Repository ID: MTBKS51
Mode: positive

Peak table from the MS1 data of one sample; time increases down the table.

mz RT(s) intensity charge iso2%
530.471 896 5.6e1 - -
574.542 896 3.9e1 - -
622.631 896 3.8e1 - -
453.782 896 3.2e1 - -
547.508 896 3.0e1 - -
335.287 897 5.2e1 - -
618.596 897 4.3e1 - -
558.506 897 3.8e1 - -
437.386 897 2.9e1 - -
440.369 897 1.0e2 - -
445.329 897 5.4e1 - -
493.457 897 5.1e1 - -
578.563 897 5.0e1 - -
241.887 897 3.9e1 - -
615.489 897 3.8e1 - -
459.350 897 3.7e1 - -
559.503 897 3.2e1 - -
438.394 898 8.5e1 - -
548.514 898 7.0e1 1 -
564.551 898 5.5e1 - -
659.526 898 4.3e1 - -
451.396 898 4.1e1 - -
443.349 898 3.8e1 - -
499.405 898 3.7e1 - -
577.551 898 3.6e1 - -
435.363 898 3.3e1 - -
512.425 898 6.2e1 - -
522.498 898 6.2e1 1 -
571.464 898 5.3e1 - -
576.544 898 4.8e1 - -
419.346 898 4.2e1 - -
716.556 898 3.6e1 - -
543.452 898 3.6e1 - -
511.507 898 3.2e1 - -
468.383 899 6.1e1 - -
600.487 899 5.2e1 - -
531.483 899 2.9e1 - -
479.432 899 4.9e1 - -
379.303 899 4.5e1 - -
540.552 899 4.3e1 - -
513.422 899 4.3e1 - -
636.652 899 3.5e1 - -
426.412 899 3.4e1 - -
634.621 899 3.4e1 - -
630.600 899 3.3e1 - -
526.538 899 3.3e1 - -
596.610 899 3.1e1 - -
591.574 899 2.9e1 - -
396.342 900 5.5e1 - -
410.358 900 9.0e1 - -
538.533 900 5.5e1 - -
521.484 900 4.6e1 - -
594.607 900 4.6e1 - -
427.394 900 3.3e1 - -
468.454 901 1.1e2 1 -
424.369 901 6.8e1 - -
465.409 901 5.7e1 - -
588.558 901 5.5e1 - -
174.961 901 4.5e1 - -
439.390 901 3.8e1 - -
545.479 901 3.5e1 - -
486.402 901 3.4e1 - -
429.321 901 3.4e1 - -
481.455 901 6.3e1 - -
584.483 901 5.6e1 - -
455.362 901 4.0e1 - -
380.329 902 5.3e1 - -
462.405 902 5.0e1 - -
241.889 902 4.8e1 - -
366.324 902 7.0e1 1 -
495.470 902 6.3e1 - -
571.479 902 5.7e1 - -
551.539 902 3.5e1 - -
452.414 903 1.1e2 - -
548.520 903 7.1e1 - -
475.409 903 6.0e1 - -
450.405 903 5.9e1 - -
423.353 903 5.7e1 - -
527.430 903 4.7e1 - -
608.619 903 4.4e1 - -
448.397 903 3.5e1 - -
158.965 903 3.4e1 - -
474.409 903 3.2e1 - -
579.571 903 3.1e1 - -
145.959 903 5.4e1 - -
467.440 903 5.2e1 - -
422.383 903 4.4e1 - -
543.454 903 4.1e1 - -
426.409 903 3.5e1 - -
545.489 903 3.4e1 - -
556.463 904 7.4e1 - -
476.423 904 6.5e1 - -
516.459 904 5.8e1 - -
529.439 904 5.8e1 - -
453.419 904 5.4e1 - -
606.598 904 5.3e1 - -
421.352 904 4.9e1 - -
149.956 904 4.8e1 - -
608.594 904 4.7e1 - -
499.406 904 4.5e1 - -
747.562 904 3.5e1 - -
506.472 904 1.2e2 - -
524.511 904 7.2e1 - -
592.576 904 5.2e1 - -
423.356 904 5.2e1 - -
591.569 904 3.5e1 - -
506.478 905 1.1e2 - -
424.376 905 7.5e1 1 -
502.442 905 5.4e1 - -
620.614 905 4.8e1 - -
498.504 905 4.6e1 - -
598.475 905 4.3e1 - -
535.501 905 4.0e1 - -
409.361 905 3.4e1 - -
686.543 905 3.1e1 - -
566.562 905 6.5e1 - -
578.569 905 6.0e1 - -
377.321 905 3.2e1 - -
614.496 906 1.1e2 - -
483.476 906 5.5e1 - -
491.434 906 5.4e1 - -
510.500 906 8.3e1 - -
396.343 906 6.0e1 - -
519.478 906 5.7e1 - -
421.359 906 5.0e1 - -
477.424 906 4.7e1 - -
435.362 906 4.5e1 - -
439.398 906 4.4e1 - -
449.386 906 4.0e1 - -
420.355 906 3.4e1 - -
428.420 906 3.3e1 - -
512.415 907 7.6e1 - -
536.513 907 7.5e1 - -
401.293 907 5.5e1 - -
484.490 907 5.3e1 - -
502.438 907 5.1e1 - -
630.601 907 3.9e1 - -
114.017 907 3.3e1 - -
438.391 907 9.1e1 - -
621.278 907 7.4e1 - -
509.489 907 7.4e1 - -
422.378 907 6.5e1 - -
396.337 907 6.2e1 - -
505.461 907 5.3e1 - -
594.601 907 5.2e1 - -
540.547 907 5.1e1 - -
620.273 907 3.3e1 - -
138.978 907 3.2e1 - -
476.429 908 6.2e1 - -
527.439 908 5.2e1 - -
453.787 908 4.8e1 - -
662.652 908 4.8e1 - -
286.913 908 4.7e1 - -
448.390 908 4.4e1 - -
561.517 908 3.8e1 - -
489.421 908 3.8e1 - -
474.414 908 3.7e1 - -
270.283 908 3.5e1 - -
579.569 908 3.2e1 - -
117.963 908 3.1e1 - -
466.434 908 1.1e2 - -
530.463 908 7.3e1 - -
546.507 908 6.8e1 - -
549.509 908 6.6e1 - -
494.819 908 4.7e1 - -
428.425 908 4.0e1 - -
447.361 908 3.9e1 - -
174.960 908 3.8e1 - -
644.628 908 3.7e1 - -
302.901 908 3.4e1 - -
621.630 908 3.2e1 - -
352.303 908 3.0e1 - -
490.442 909 7.4e1 - -
584.485 909 5.4e1 - -
156.993 909 4.3e1 - -
426.411 909 4.1e1 - -
572.467 909 1.1e2 - -
410.352 909 8.6e1 - -
144.987 909 8.2e1 - -
578.568 909 7.5e1 - -
540.454 909 6.8e1 - -
535.508 909 5.7e1 - -
436.391 909 5.5e1 - -
568.579 909 4.9e1 - -
491.447 909 4.7e1 - -
443.345 909 4.3e1 - -
760.577 909 4.0e1 1 -
586.453 909 3.9e1 - -
393.323 909 3.0e1 - -
284.913 910 9.7e1 - -
504.459 910 9.0e1 - -
380.336 910 5.4e1 - -
477.413 910 4.9e1 - -
703.554 910 4.2e1 - -
582.605 910 4.2e1 - -
593.581 910 3.2e1 - -
151.954 910 3.0e1 - -
614.506 910 1.2e2 - -
492.457 910 1.1e2 1 -
522.502 910 1.0e2 - -
564.547 910 7.5e1 - -
470.470 910 7.4e1 - -
507.475 910 6.6e1 - -
408.369 910 5.2e1 - -
563.534 910 4.7e1 - -
440.367 911 1.2e2 - -
590.570 911 6.3e1 - -
598.508 911 5.9e1 - -
149.952 911 5.5e1 - -
456.455 911 5.1e1 - -
442.436 911 4.2e1 - -
415.313 911 3.3e1 - -
584.498 911 6.5e1 - -
648.636 911 5.0e1 - -
557.475 911 4.4e1 - -
411.364 911 4.1e1 - -
474.403 911 3.8e1 - -
338.349 911 3.1e1 - -
478.442 912 1.0e2 - -
113.968 912 6.3e1 - -
165.991 912 5.8e1 - -
554.556 912 5.6e1 - -
463.393 912 5.6e1 - -
512.517 912 5.3e1 - -
561.525 912 4.3e1 - -
154.981 912 3.2e1 - -
544.484 912 6.2e1 - -
563.545 912 4.9e1 - -
672.536 912 4.7e1 - -
444.350 912 3.7e1 - -
702.550 913 8.0e1 - -
592.576 913 7.4e1 - -
464.426 913 6.6e1 - -
484.493 913 6.4e1 - -
101.012 913 5.1e1 - -
514.445 913 4.6e1 - -
357.261 913 4.1e1 - -
460.384 913 3.9e1 - -
313.249 913 3.6e1 - -
582.494 913 3.6e1 - -
747.577 913 3.0e1 - -
536.523 913 1.2e2 - -
614.494 913 9.8e1 - -
658.521 913 9.1e1 - -
556.453 913 8.7e1 - -
600.513 913 7.9e1 - -
552.544 913 7.5e1 - -
558.500 913 5.9e1 - -
313.908 913 5.0e1 - -
149.956 913 4.8e1 - -
477.422 913 4.5e1 - -
503.447 913 4.1e1 - -
644.509 913 4.1e1 - -
256.918 913 3.9e1 - -
583.498 913 3.8e1 - -
291.257 913 3.4e1 - -
465.408 914 6.5e1 - -
497.481 914 5.8e1 - -
408.358 914 5.0e1 - -
351.273 914 3.3e1 - -
498.502 914 7.2e1 - -
507.478 914 6.8e1 - -
533.487 914 6.4e1 - -
716.564 914 5.7e1 - -
411.358 914 5.1e1 - -
622.622 914 5.0e1 - -
453.425 914 4.7e1 - -
394.352 914 4.7e1 - -
442.444 914 4.5e1 - -
434.372 914 3.8e1 - -
572.443 915 7.3e1 - -
454.376 915 7.2e1 - -
604.582 915 6.8e1 - -
516.451 915 6.4e1 - -
519.470 915 6.0e1 - -
494.815 915 5.3e1 - -
579.563 915 4.7e1 - -
624.655 915 3.9e1 - -
111.327 915 3.3e1 - -
425.371 915 3.1e1 - -
576.546 915 9.2e1 1 -
594.605 915 6.5e1 - -
526.535 915 6.3e1 - -
602.572 915 4.9e1 - -
646.634 915 4.8e1 - -
678.269 915 3.0e1 - -
542.453 916 8.8e1 - -
423.355 916 8.0e1 - -
509.490 916 8.0e1 - -
145.959 916 7.2e1 - -
477.429 916 4.5e1 - -
575.531 916 4.4e1 - -
282.220 916 3.9e1 - -
678.262 916 3.1e1 - -
113.018 916 1.1e2 - -
466.438 916 1.1e2 - -
507.472 916 7.6e1 - -
590.566 916 6.8e1 - -
615.507 916 6.7e1 - -
634.619 916 5.8e1 - -
662.662 916 5.2e1 - -
582.599 916 5.2e1 - -
174.962 916 4.2e1 - -
621.632 916 4.1e1 - -
650.653 916 3.9e1 - -
660.506 916 3.5e1 - -
117.961 916 3.4e1 - -
154.977 916 3.2e1 - -
599.504 917 5.1e1 - -
156.994 917 4.4e1 - -
449.375 917 3.9e1 - -
457.351 917 3.4e1 - -
103.958 917 3.3e1 - -
460.391 917 3.0e1 - -
498.401 917 9.1e1 - -
495.475 917 8.0e1 - -
481.458 917 7.2e1 - -
716.557 917 6.8e1 - -
286.908 917 5.9e1 - -
437.374 917 5.3e1 - -
491.440 917 5.2e1 - -
659.534 917 4.9e1 - -
616.473 917 4.7e1 - -
591.559 917 4.6e1 - -
256.914 917 4.1e1 - -
541.555 917 3.1e1 - -
415.301 917 3.0e1 - -
112.520 918 1.1e2 - -
598.501 918 7.2e1 - -
574.533 918 7.0e1 - -
494.810 918 6.2e1 - -
451.398 918 5.4e1 - -
442.440 918 5.0e1 - -
407.346 918 3.5e1 - -
504.460 918 9.2e1 - -
470.474 918 9.0e1 - -
537.521 918 7.7e1 - -
535.502 918 7.6e1 - -
505.452 918 6.6e1 - -
622.631 918 6.2e1 1 -
391.291 918 5.1e1 - -
357.262 918 5.0e1 - -
111.281 918 4.4e1 - -
426.401 918 4.3e1 - -
674.672 918 4.0e1 - -
575.421 918 3.7e1 - -
619.604 918 3.3e1 - -
273.169 918 2.9e1 - -
243.887 919 1.1e2 - -
564.548 919 9.8e1 - -
464.428 919 6.7e1 - -
453.789 919 6.0e1 - -
524.522 919 1.1e2 - -
466.427 919 1.1e2 - -
586.500 919 1.0e2 - -
584.502 919 8.4e1 - -
511.498 919 7.1e1 - -
571.473 919 5.8e1 - -
383.225 919 5.8e1 - -
551.536 919 5.6e1 - -
596.612 919 5.1e1 - -
368.310 919 3.9e1 - -
256.919 919 3.8e1 - -
614.495 920 1.1e2 - -
542.452 920 1.0e2 - -
590.563 920 8.1e1 - -
110.020 920 7.5e1 - -
476.422 920 6.9e1 - -
547.507 920 6.6e1 - -
465.413 920 6.4e1 - -
467.436 920 5.9e1 - -
648.653 920 5.4e1 - -
450.407 920 4.5e1 - -
100.961 920 3.3e1 - -
377.334 920 3.0e1 - -
526.435 920 1.2e2 - -
115.968 920 8.5e1 - -
165.993 920 7.0e1 - -
101.509 920 5.6e1 - -
565.557 920 5.4e1 - -
241.889 920 5.3e1 - -
525.515 920 5.2e1 - -
624.641 920 4.7e1 - -
419.337 920 4.6e1 - -
471.360 920 3.9e1 - -
354.938 920 3.2e1 - -
144.985 921 1.0e2 - -
576.557 921 8.6e1 - -
606.592 921 8.4e1 - -
445.330 921 7.3e1 - -
479.436 921 5.6e1 - -
411.366 921 5.1e1 - -
462.403 921 4.7e1 - -
585.500 921 4.7e1 - -
587.521 921 4.4e1 - -
372.103 921 4.3e1 - -
514.440 921 4.2e1 - -
676.682 921 4.2e1 - -
621.619 921 4.2e1 - -
302.900 921 3.7e1 - -
